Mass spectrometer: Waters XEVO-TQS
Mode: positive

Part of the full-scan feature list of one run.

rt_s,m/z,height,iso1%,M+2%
480,126.897,8.9e6,-,-
480,132.661,8.8e6,-,-
480,132.149,8.7e6,-,-
480,102.049,8.3e6,-,-
482,117.547,1.9e7,-,-
482,55.937,1.6e7,-,-
482,55.745,1.6e7,-,-
482,56.193,1.6e7,-,-
482,56.321,1.3e7,-,-
482,119.404,1.3e7,-,-
482,59.203,1.2e7,-,-
482,83.348,1.2e7,-,-
482,142.203,1.2e7,-,-
482,146.814,1.1e7,-,-
482,114.921,1.1e7,-,-
482,138.553,1.1e7,-,-
482,84.757,1.1e7,-,-
482,149.055,1.1e7,-,-
482,140.986,1.1e7,-,-
482,88.151,1.1e7,-,-
482,82.900,1.0e7,-,-
482,162.184,9.9e6,-,-
482,102.177,9.9e6,-,-
482,112.232,9.8e6,-,-
482,88.087,9.7e6,-,-
482,116.266,9.7e6,-,-
482,71.884,9.6e6,-,-
482,192.026,9.4e6,-,-
482,112.680,9.4e6,-,-
482,161.992,9.3e6,-,-
482,74.254,9.2e6,-,-
482,146.046,9.1e6,-,-
482,219.049,9.0e6,-,-
482,98.655,8.9e6,-,-
482,219.369,8.6e6,-,-
482,145.918,8.5e6,-,-
482,157.125,8.5e6,-,-
482,191.705,8.2e6,-,-
484,138.489,1.9e7,-,-
484,56.065,1.8e7,-,-
484,61.381,1.7e7,-,-
484,83.156,1.4e7,-,-
484,97.438,1.4e7,-,-
484,111.527,1.2e7,-,-
484,74.190,1.2e7,-,-
484,55.616,1.1e7,-,-
484,59.459,1.1e7,-,-
484,144.381,1.1e7,-,-
484,71.820,1.1e7,-,-
484,98.398,1.0e7,-,-
484,174.095,1.0e7,-,-
484,116.458,1.0e7,-,-
484,117.995,1.0e7,-,-
484,145.853,1.0e7,-,-
484,118.252,1.0e7,-,-
484,72.268,1.0e7,-,-
484,141.947,1.0e7,-,-
484,87.959,1.0e7,-,-
484,114.153,9.9e6,-,-
484,55.552,9.8e6,-,-
484,159.302,9.7e6,-,-
484,155.588,9.6e6,-,-
484,120.685,9.5e6,-,-
484,116.138,9.4e6,-,-
484,197.149,9.3e6,-,-
484,176.656,9.3e6,-,-
484,127.025,9.3e6,-,-
484,171.469,8.9e6,-,-
484,144.252,8.8e6,-,-
484,88.279,8.5e6,-,-
484,139.385,8.5e6,-,-
484,170.701,7.9e6,-,-
486,179.538,1.5e7,-,-
486,120.813,1.2e7,-,-
486,115.050,1.1e7,-,-
486,142.267,1.0e7,-,-
486,142.139,1.0e7,-,-
486,143.036,1.0e7,-,-
486,192.218,9.6e6,-,-
486,114.089,9.2e6,-,-
486,218.985,8.8e6,-,-
501,115.242,1.2e7,-,-
503,117.547,1.9e7,-,-
503,60.484,1.8e7,-,-
503,55.809,1.7e7,-,-
503,56.001,1.7e7,-,-
503,138.553,1.3e7,-,-
503,55.616,1.2e7,-,-
503,126.321,1.2e7,-,-
503,116.330,1.2e7,-,-
503,59.267,1.1e7,-,-
503,112.040,1.1e7,-,-
503,127.282,1.1e7,-,-
503,197.085,1.1e7,-,-
503,100.256,1.1e7,-,-
503,279.690,1.1e7,-,-
503,83.284,1.0e7,-,-
503,159.174,1.0e7,-,-
503,125.809,9.7e6,-,-
503,218.921,9.0e6,-,-
503,114.986,8.8e6,-,-
503,171.277,8.6e6,-,-
503,114.857,8.4e6,-,-
505,61.381,1.8e7,-,-
505,55.937,1.8e7,-,-
505,55.873,1.7e7,-,-
505,55.681,1.5e7,-,-
505,55.745,1.5e7,-,-
505,56.321,1.5e7,-,-
505,145.533,1.4e7,-,-
505,56.193,1.4e7,-,-
505,120.557,1.3e7,-,-
505,74.190,1.2e7,-,-
505,173.903,1.2e7,-,-
505,72.140,1.1e7,-,-
505,72.012,1.1e7,-,-
505,112.168,1.1e7,-,-
505,143.996,1.1e7,-,-
505,158.982,1.0e7,-,-
505,71.884,1.0e7,-,-
505,88.087,1.0e7,-,-
505,125.232,1.0e7,-,-
505,192.282,1.0e7,-,-
505,59.395,1.0e7,-,-
505,59.075,9.8e6,-,-
505,160.455,9.8e6,-,-
505,70.219,9.6e6,-,-
505,84.821,9.6e6,-,-
505,88.215,9.2e6,-,-
505,142.011,9.2e6,-,-
505,125.681,9.2e6,-,-
505,139.257,9.1e6,-,-
505,101.857,9.1e6,-,-
505,102.113,9.1e6,-,-
505,141.883,9.0e6,-,-
505,144.124,9.0e6,-,-
505,140.858,9.0e6,-,-
505,142.331,9.0e6,-,-
505,71.948,8.8e6,-,-
505,144.316,8.7e6,-,-
505,126.385,8.6e6,-,-
505,192.090,8.6e6,-,-
505,170.829,8.4e6,-,-
507,138.489,1.9e7,-,-
507,56.257,1.6e7,-,-
507,59.459,1.5e7,-,-
507,87.511,1.3e7,-,-
507,97.438,1.2e7,-,-
507,74.254,1.2e7,-,-
507,83.220,1.2e7,-,-
507,59.331,1.2e7,-,-
507,99.359,1.1e7,-,-
507,84.373,1.1e7,-,-
507,141.243,1.1e7,-,-
507,130.548,1.1e7,-,-
507,128.562,1.0e7,-,-
507,125.168,1.0e7,-,-
507,129.395,1.0e7,-,-
507,161.671,9.7e6,-,-
507,173.967,9.6e6,-,-
507,146.238,9.2e6,-,-
507,141.307,9.0e6,-,-
507,59.139,8.9e6,-,-
507,145.597,8.8e6,-,-
507,116.202,8.8e6,-,-
507,127.602,8.6e6,-,-
507,149.184,8.5e6,-,-
507,82.708,8.3e6,-,-
507,131.893,8.1e6,-,-
509,96.413,1.5e7,-,-
509,100.128,1.4e7,-,-
509,147.390,1.2e7,-,-
509,128.947,1.1e7,-,-
509,88.023,1.1e7,-,-
509,128.819,1.0e7,-,-
509,138.937,9.9e6,-,-
509,174.287,9.7e6,-,-
509,170.893,9.4e6,-,-
509,132.661,9.3e6,-,-
509,197.213,9.2e6,-,-
509,219.113,8.9e6,-,-
509,132.085,8.7e6,-,-
509,155.011,8.3e6,-,-
511,139.834,1.0e7,-,-
515,278.538,1.4e7,-,-
523,145.982,1.2e7,-,-
525,56.193,1.8e7,-,-
525,74.126,1.6e7,-,-
525,55.937,1.5e7,-,-
525,97.438,1.4e7,-,-
525,59.395,1.4e7,-,-
525,138.553,1.2e7,-,-
525,55.616,1.2e7,-,-
525,163.464,1.1e7,-,-
525,59.139,1.0e7,-,-
525,83.348,1.0e7,-,-
525,72.140,1.0e7,-,-
525,72.204,9.8e6,-,-
525,129.331,9.7e6,-,-
525,133.430,9.6e6,-,-
